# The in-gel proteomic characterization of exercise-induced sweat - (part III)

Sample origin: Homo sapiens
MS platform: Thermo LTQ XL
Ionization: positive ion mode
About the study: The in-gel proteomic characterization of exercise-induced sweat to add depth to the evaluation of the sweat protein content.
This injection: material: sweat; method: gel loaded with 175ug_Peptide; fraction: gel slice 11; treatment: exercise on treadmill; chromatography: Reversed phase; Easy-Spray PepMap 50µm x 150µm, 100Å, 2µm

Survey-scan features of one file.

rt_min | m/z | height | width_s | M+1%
27.62 | 370.882 | 2.4e3 | 179 | -
27.77 | 358.173 | 4.8e3 | 36 | -
27.77 | 400.985 | 4.8e3 | 388 | -
27.77 | 475.013 | 4.7e3 | 225 | -
27.77 | 375.199 | 4.4e3 | 92 | -
27.77 | 401.240 | 4.3e3 | 72 | -
27.77 | 387.188 | 4.2e3 | 72 | -
27.77 | 454.266 | 4.0e3 | 45 | -
27.77 | 1581.673 | 4.0e3 | 45 | -
27.77 | 436.183 | 3.4e3 | 81 | -
27.77 | 488.272 | 2.9e3 | 83 | -
27.93 | 535.240 | 6.5e3 | 92 | -
27.93 | 590.304 | 6.5e3 | 36 | -
27.93 | 387.199 | 6.1e3 | 36 | -
27.93 | 1068.505 | 5.8e3 | 110 | -
27.93 | 998.527 | 5.6e3 | 36 | -
27.93 | 1582.010 | 5.4e3 | 91 | -
27.93 | 889.501 | 4.7e3 | 64 | -
27.93 | 385.220 | 3.7e3 | 64 | -
28.08 | 657.235 | 5.8e3 | 63 | -
28.08 | 869.484 | 5.1e3 | 36 | -
28.08 | 849.412 | 3.5e3 | 101 | -
28.08 | 577.233 | 3.0e3 | 314 | -
28.23 | 665.324 | 5.9e3 | 64 | 98
28.23 | 503.257 | 5.7e3 | 36 | -
28.23 | 362.204 | 5.7e3 | 146 | -
28.23 | 1193.754 | 4.7e3 | 46 | -
28.23 | 490.287 | 4.1e3 | 55 | -
28.23 | 499.299 | 2.1e3 | 81 | -
28.38 | 1360.582 | 6.7e3 | 74 | -
28.38 | 353.182 | 6.0e3 | 110 | -
28.38 | 355.125 | 4.8e3 | 259 | -
28.38 | 1360.833 | 4.5e3 | 46 | -
28.38 | 500.235 | 3.9e3 | 55 | -
28.38 | 663.299 | 3.6e3 | 64 | -
28.38 | 353.146 | 2.5e3 | 46 | -
28.53 | 413.267 | 2.8e3 | 251 | -
28.53 | 597.814 | 2.8e3 | 88 | -
28.53 | 437.142 | 1.8e3 | 126 | -
28.68 | 1114.511 | 6.4e3 | 46 | -
28.68 | 361.245 | 5.8e3 | 64 | -
28.68 | 580.284 | 5.5e3 | 92 | -
28.68 | 1286.579 | 4.7e3 | 74 | -
28.68 | 354.166 | 3.2e3 | 101 | -
28.84 | 1056.486 | 5.5e3 | 46 | -
28.84 | 460.313 | 2.8e3 | 64 | -
29.00 | 913.437 | 3.2e3 | 37 | -
29.00 | 413.167 | 2.5e3 | 259 | -
29.00 | 489.056 | 1.9e3 | 88 | -
29.15 | 1036.533 | 6.4e3 | 56 | -
29.15 | 373.136 | 6.0e3 | 195 | -
29.15 | 489.180 | 2.1e3 | 74 | -
29.30 | 895.364 | 3.9e3 | 37 | -
29.30 | 444.209 | 2.7e3 | 37 | -
29.45 | 361.220 | 4.8e3 | 42 | -
29.76 | 455.152 | 2.1e3 | 79 | -
29.85 | 377.154 | 3.9e3 | 208 | -
30.17 | 878.437 | 3.7e3 | 77 | -
30.17 | 430.088 | 1.8e3 | 108 | -
30.33 | 849.925 | 6.8e3 | 37 | -
30.33 | 539.283 | 6.0e3 | 29 | -
30.33 | 426.199 | 5.3e3 | 61 | -
30.33 | 1274.635 | 5.0e3 | 42 | -
30.33 | 885.889 | 3.9e3 | 42 | -
30.33 | 762.399 | 3.4e3 | 46 | -
30.49 | 812.362 | 5.0e3 | 24 | -
30.49 | 1038.421 | 3.2e3 | 34 | -
30.49 | 453.209 | 2.2e3 | 54 | -
30.73 | 934.466 | 4.7e3 | 58 | 95
30.73 | 733.392 | 2.6e3 | 37 | -
30.79 | 370.883 | 2.2e3 | 37 | -
30.87 | 431.177 | 3.4e3 | 173 | -
30.87 | 861.452 | 2.5e3 | 26 | -
30.93 | 1110.150 | 5.6e3 | 30 | 108
30.93 | 427.303 | 4.8e3 | 130 | -
30.93 | 1179.603 | 4.2e3 | 26 | -
30.93 | 884.943 | 4.0e3 | 29 | -
30.93 | 834.757 | 3.2e3 | 21 | -
30.93 | 1336.106 | 2.7e3 | 26 | -
31.08 | 489.056 | 2.4e3 | 57 | -
31.17 | 792.365 | 3.7e3 | 22 | -
31.17 | 800.453 | 2.4e3 | 20 | -
31.26 | 1051.997 | 5.5e3 | 9 | -
31.26 | 1109.489 | 4.1e3 | 49 | -
31.26 | 971.924 | 3.5e3 | 15 | -
31.30 | 373.172 | 2.1e3 | 13 | -
31.32 | 419.995 | 2.1e3 | 179 | -
31.35 | 1521.815 | 3.2e3 | 54 | -
31.35 | 398.204 | 1.9e3 | 38 | -
31.42 | 1729.897 | 5.1e3 | 15 | -
31.45 | 860.485 | 3.3e3 | 15 | -
31.45 | 475.004 | 2.2e3 | 27 | -
31.49 | 1730.062 | 5.1e3 | 78 | -
31.49 | 878.854 | 3.5e3 | 21 | -
31.51 | 1730.231 | 3.8e3 | 11 | -
31.51 | 431.086 | 1.9e3 | 17 | -
31.57 | 503.108 | 3.8e3 | 454 | -
31.57 | 1143.458 | 3.0e3 | 31 | -
31.61 | 416.214 | 4.0e3 | 11 | -
31.61 | 461.188 | 2.1e3 | 10 | -
31.61 | 359.143 | 2.1e3 | 13 | -
31.64 | 809.452 | 6.1e3 | 16 | -
31.67 | 361.026 | 3.8e3 | 71 | -
31.71 | 370.883 | 3.3e3 | 54 | -
31.71 | 1285.577 | 3.1e3 | 39 | -
31.71 | 430.089 | 2.3e3 | 12 | -
31.80 | 859.420 | 5.6e3 | 8 | -
31.84 | 389.183 | 4.0e3 | 30 | -
31.84 | 1730.395 | 3.4e3 | 40 | -
31.89 | 1734.230 | 3.8e3 | 28 | 160
31.89 | 820.421 | 3.6e3 | 25 | -
31.89 | 411.996 | 2.8e3 | 104 | -
32.01 | 1088.596 | 6.7e3 | 23 | -
32.01 | 900.516 | 6.6e3 | 18 | -
32.01 | 756.928 | 6.4e3 | 25 | -
32.11 | 859.433 | 4.0e3 | 22 | -
32.11 | 659.384 | 3.2e3 | 23 | -
32.14 | 589.331 | 2.4e3 | 22 | -
32.18 | 360.225 | 2.2e3 | 9 | -
32.21 | 1729.895 | 5.2e3 | 38 | -
32.22 | 633.372 | 2.5e3 | 14 | -
32.38 | 687.379 | 5.2e3 | 14 | -
32.38 | 873.445 | 4.2e3 | 15 | -
32.38 | 1187.664 | 3.8e3 | 34 | -
32.44 | 432.257 | 2.9e3 | 48 | -
32.46 | 800.409 | 5.0e3 | 19 | -
32.46 | 1734.562 | 4.7e3 | 37 | -
32.49 | 1729.561 | 4.5e3 | 37 | -
32.49 | 389.182 | 2.8e3 | 25 | -
32.51 | 1734.895 | 6.4e3 | 12 | -
32.51 | 1729.728 | 5.5e3 | 47 | -
32.51 | 1730.231 | 4.9e3 | 54 | -
32.62 | 364.187 | 5.3e3 | 14 | -
32.62 | 431.177 | 3.0e3 | 33 | -
32.64 | 359.204 | 2.4e3 | 10 | -
32.67 | 369.152 | 3.3e3 | 34 | -
32.72 | 506.247 | 4.5e3 | 8 | -
32.72 | 582.252 | 2.8e3 | 28 | -
32.74 | 376.900 | 6.4e3 | 71 | -
32.74 | 531.325 | 2.1e3 | 27 | -
32.76 | 645.368 | 6.8e3 | 25 | -
32.76 | 1179.602 | 6.3e3 | 44 | 74
32.76 | 1734.064 | 3.3e3 | 23 | -
32.76 | 401.167 | 3.1e3 | 25 | -
32.76 | 473.283 | 3.1e3 | 76 | -
32.76 | 413.267 | 2.8e3 | 101 | -
32.80 | 581.341 | 5.3e3 | 102 | -
32.95 | 1730.063 | 5.5e3 | 108 | -
33.43 | 1729.896 | 6.5e3 | 68 | -
33.58 | 414.193 | 3.1e3 | 53 | -
33.58 | 430.088 | 2.1e3 | 89 | -
33.71 | 809.452 | 4.2e3 | 101 | -
33.71 | 1732.564 | 4.0e3 | 36 | -
33.87 | 389.182 | 5.8e3 | 80 | -
33.87 | 1251.597 | 4.1e3 | 117 | 135
33.87 | 1730.896 | 3.2e3 | 99 | -
33.87 | 1521.788 | 2.9e3 | 91 | -
33.87 | 1834.429 | 2.9e3 | 43 | -
34.12 | 474.267 | 6.8e3 | 99 | -
34.12 | 357.177 | 6.5e3 | 61 | -
34.28 | 411.996 | 4.9e3 | 125 | -
34.44 | 1730.394 | 5.8e3 | 127 | -
34.44 | 746.878 | 3.8e3 | 89 | -
34.76 | 833.415 | 6.1e3 | 46 | -
34.76 | 503.108 | 4.2e3 | 171 | -
34.91 | 1151.009 | 5.7e3 | 56 | -
34.91 | 393.298 | 4.8e3 | 56 | -
35.06 | 357.067 | 5.5e3 | 200 | -
35.06 | 884.375 | 4.4e3 | 253 | -
35.36 | 778.394 | 6.7e3 | 75 | -
35.36 | 1732.403 | 3.4e3 | 121 | -
35.52 | 1729.894 | 6.6e3 | 187 | -
35.82 | 547.011 | 6.6e3 | 47 | -
35.99 | 1729.565 | 6.4e3 | 93 | -
35.99 | 393.298 | 2.9e3 | 56 | -
36.45 | 400.985 | 5.8e3 | 253 | -
36.61 | 1734.394 | 5.8e3 | 317 | -
37.40 | 1730.562 | 5.5e3 | 95 | -
37.72 | 413.167 | 5.9e3 | 104 | -
37.72 | 361.026 | 3.6e3 | 177 | -
37.72 | 913.502 | 3.5e3 | 57 | -
37.72 | 682.893 | 3.2e3 | 38 | -
37.88 | 1192.574 | 5.1e3 | 147 | -
37.88 | 351.020 | 4.4e3 | 157 | -
38.65 | 1186.505 | 3.8e3 | 100 | -
39.08 | 995.497 | 6.6e3 | 44 | -
39.08 | 389.182 | 4.7e3 | 456 | -
39.23 | 1142.592 | 6.7e3 | 47 | -
39.23 | 458.984 | 4.6e3 | 109 | -
39.23 | 1056.845 | 4.4e3 | 72 | -
39.23 | 765.363 | 3.4e3 | 72 | -
39.23 | 677.381 | 2.9e3 | 53 | -
39.38 | 1047.544 | 5.8e3 | 83 | -
39.54 | 360.028 | 5.8e3 | 362 | -
39.54 | 910.497 | 3.3e3 | 47 | -
39.54 | 605.806 | 3.2e3 | 63 | -
39.70 | 946.486 | 3.6e3 | 62 | -
39.85 | 972.501 | 4.9e3 | 38 | -
40.01 | 493.084 | 3.1e3 | 83 | -
40.18 | 1242.684 | 5.4e3 | 84 | -
